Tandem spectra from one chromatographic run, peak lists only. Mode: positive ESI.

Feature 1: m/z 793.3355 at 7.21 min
161.1001 43
162.0563 29
167.0907 33
204.9539 28
224.9013 36
233.9223 28
268.9598 37
277.0815 25
278.1426 30
299.1591 30
317.1800 34
320.8838 30
340.0298 28
340.9148 29
358.0793 26
366.9187 31
375.2489 36
383.1387 28
443.9218 30
446.1889 30
537.8801 28
553.7477 28
560.8699 33
598.2578 32
683.0920 25
691.2929 100
692.2988 30
693.3028 42
739.7811 26
762.9690 26
775.3506 61
776.1472 28
777.4062 30
778.3719 29
791.0375 32
791.3354 22

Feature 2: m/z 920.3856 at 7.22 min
156.1029 62
158.9642 50
231.0579 55
297.0699 49
310.9519 53
319.1963 57
333.1514 61
362.9460 53
445.0547 55
478.1033 47
530.1588 53
530.2367 68
532.1539 65
564.9304 68
565.9620 65
580.8102 64
599.1733 65
629.2863 64
641.8336 51
643.2410 50
651.2708 53
696.8345 57
701.3135 99
702.3134 100
705.3260 59
727.0729 80
789.9722 93
813.2268 55
828.4269 57
832.5159 50
836.3041 49
866.8613 74
895.9224 57
898.4319 50
899.8355 55
918.3789 54

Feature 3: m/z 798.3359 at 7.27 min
175.0342 7
177.0885 6
204.9513 8
226.9523 8
243.9473 8
292.9073 7
300.9900 9
328.9084 7
413.2711 8
449.1853 5
469.7643 6
473.0482 6
499.2276 8
503.0857 6
503.2509 8
572.2342 7
578.9901 7
592.0978 8
665.2257 6
673.8405 6
692.2925 10
693.2971 23
694.2996 16
695.2861 6
703.4018 6
704.3574 9
757.4838 7
767.3306 6
777.3796 6
777.5350 6
778.4086 5
787.4383 7
794.3734 56
795.2870 6
795.3690 100
796.3708 49

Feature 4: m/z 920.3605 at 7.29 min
156.1006 59
199.1693 71
281.9628 61
295.0023 64
311.9251 56
313.1354 77
362.9466 83
441.8996 53
487.2328 53
517.9512 48
522.9673 70
565.9628 55
616.8785 62
645.3130 59
648.9225 53
652.1049 53
719.3347 61
772.3441 68
785.6467 56
789.9886 100
817.2679 58
820.3059 56
844.3414 53
858.4317 47
884.4051 67
890.7905 61
899.3699 53
903.3730 58
916.3389 58
918.3824 91

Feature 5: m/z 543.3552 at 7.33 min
148.0297 31
148.0757 32
151.1133 42
205.0962 35
206.1149 40
212.2077 43
225.1400 31
234.1052 37
234.1292 32
235.1138 34
266.0206 30
270.9754 32
271.1410 31
272.9429 36
276.1315 29
312.3007 35
387.2864 35
394.1941 31
462.0273 37
466.0527 33
477.6767 32
480.2986 35
481.3320 55
482.3401 33
483.3477 61
499.3600 46
507.7554 36
507.7957 32
509.2183 34
511.3595 91
512.3542 37
513.3676 100
514.3683 33
520.2301 32
540.8562 32
541.2358 30

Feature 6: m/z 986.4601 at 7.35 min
154.1209 28
172.0320 36
213.1856 27
226.1142 28
226.9679 30
239.0295 27
260.9135 28
269.1618 31
271.9770 25
275.0707 26
326.0264 25
348.8749 26
359.1590 36
378.1799 30
391.1848 37
409.2009 38
476.1855 36
521.2127 26
562.2130 27
575.2020 47
621.2589 59
623.2643 28
653.2874 26
659.2830 40
703.3409 65
704.3321 81
722.3358 28
735.3565 64
736.3703 51
737.3460 48
753.3701 100
754.3682 26
755.3995 68
938.4134 26
970.4960 36
984.5181 44

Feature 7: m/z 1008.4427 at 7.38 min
226.9497 8
265.1412 4
340.1684 5
354.1802 4
356.1454 5
399.2054 5
413.2168 4
605.1904 6
627.2994 4
632.3135 5
663.2432 4
673.2793 5
674.2907 5
675.2734 10
676.1954 5
713.0588 5
715.9207 4
721.2286 5
760.3424 5
761.7643 4
775.3571 100
776.3607 48
777.3608 26
778.3536 6
779.3563 4
867.3982 6
877.8445 6
906.4186 4
925.8901 4
927.7865 4
935.7625 7
952.1054 5
952.8916 5
965.2167 5
991.4408 5
996.4474 5

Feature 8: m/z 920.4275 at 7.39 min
116.0725 79
133.9850 64
134.9982 60
149.0967 70
172.1127 71
226.9467 81
238.9554 59
295.1241 60
298.1815 57
333.2232 73
347.1890 69
358.1989 63
359.2128 60
362.1570 59
395.1777 60
445.2761 71
515.8898 70
527.2106 59
530.3636 94
587.3931 69
638.2775 67
657.7962 61
672.2579 61
678.0026 77
687.8003 60
731.3272 64
790.9907 60
812.3283 63
812.3907 63
834.4557 60
862.4468 100
870.1081 63
902.4477 97
902.4978 61
903.4688 66
918.3787 100

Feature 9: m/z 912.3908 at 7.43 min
149.1317 61
154.1215 40
174.0266 45
226.9483 46
353.3121 39
364.1733 38
371.1439 46
377.1627 38
395.1815 100
396.1771 44
397.1810 39
407.1031 53
437.1628 38
439.1227 60
454.1429 41
489.1813 45
507.1900 59
539.2186 37
593.2289 59
631.3159 40
637.2869 37
663.2857 47
693.3088 39
711.3170 50
782.3351 39
813.3375 39
814.3438 37
844.3807 40
862.3787 55
864.3821 63
866.4420 65
867.4498 69
875.4647 39
894.4153 91
895.4182 60
910.4120 59

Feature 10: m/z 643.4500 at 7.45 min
109.9423 90
135.0053 61
140.9541 60
158.9576 53
200.0995 56
201.1255 53
205.1217 51
224.0482 64
270.9769 100
297.9860 81
317.2186 64
319.1532 54
320.1494 64
348.2581 56
368.9489 72
372.1630 57
379.2484 53
392.0507 53
424.9130 63
429.8169 60
432.1056 69
441.8869 58
442.9155 65
461.8302 53
507.1363 56
507.8267 51
516.2430 51
540.6799 64
564.9295 57
583.5127 57
597.7897 72
624.3528 56
628.2375 64
628.3069 99
639.4037 60
640.4095 67

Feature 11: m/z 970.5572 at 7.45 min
134.1234 78
158.9676 92
188.1286 75
199.1575 71
226.9544 82
255.1119 92
288.9250 94
362.9211 80
376.1531 88
377.2054 76
404.8418 80
406.8825 78
409.1255 76
446.9242 100
487.2182 76
510.7459 82
553.2693 82
616.4567 86
633.2504 69
660.4384 73
675.3063 73
703.3416 82
742.2883 80
769.2423 75
771.1422 71
780.7656 69
856.3339 71
865.5071 69
881.4104 76
884.9944 88
904.7227 80
921.4458 78
932.5459 76
961.5124 73
967.4729 51

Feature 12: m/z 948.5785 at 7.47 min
196.0968 5
210.1483 100
211.1516 16
212.1610 6
228.1603 10
238.1410 9
262.1621 5
264.1378 5
269.1845 5
296.2193 5
306.8973 5
309.0172 6
362.1647 6
366.2469 10
389.2396 5
392.2415 6
395.1779 5
402.0475 5
431.2701 5
453.7188 5
570.5956 6
575.1349 5
664.2946 5
675.8594 4
718.8259 5
739.4734 6
740.4812 7
805.3446 5
847.3943 4
866.2444 5
870.7661 5
874.7522 5
875.4115 5
911.2404 5
927.5385 5
946.4711 5

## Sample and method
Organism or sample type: Cyanobacteria
MS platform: maXis
Preparation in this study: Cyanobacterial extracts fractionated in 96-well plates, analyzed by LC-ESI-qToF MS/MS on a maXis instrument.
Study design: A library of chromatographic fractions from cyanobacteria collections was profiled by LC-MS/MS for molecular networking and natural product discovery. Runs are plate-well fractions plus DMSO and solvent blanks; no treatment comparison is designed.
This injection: method: LC-ESI-qToF MS/MS, maXis
Project: Cyanobacteria
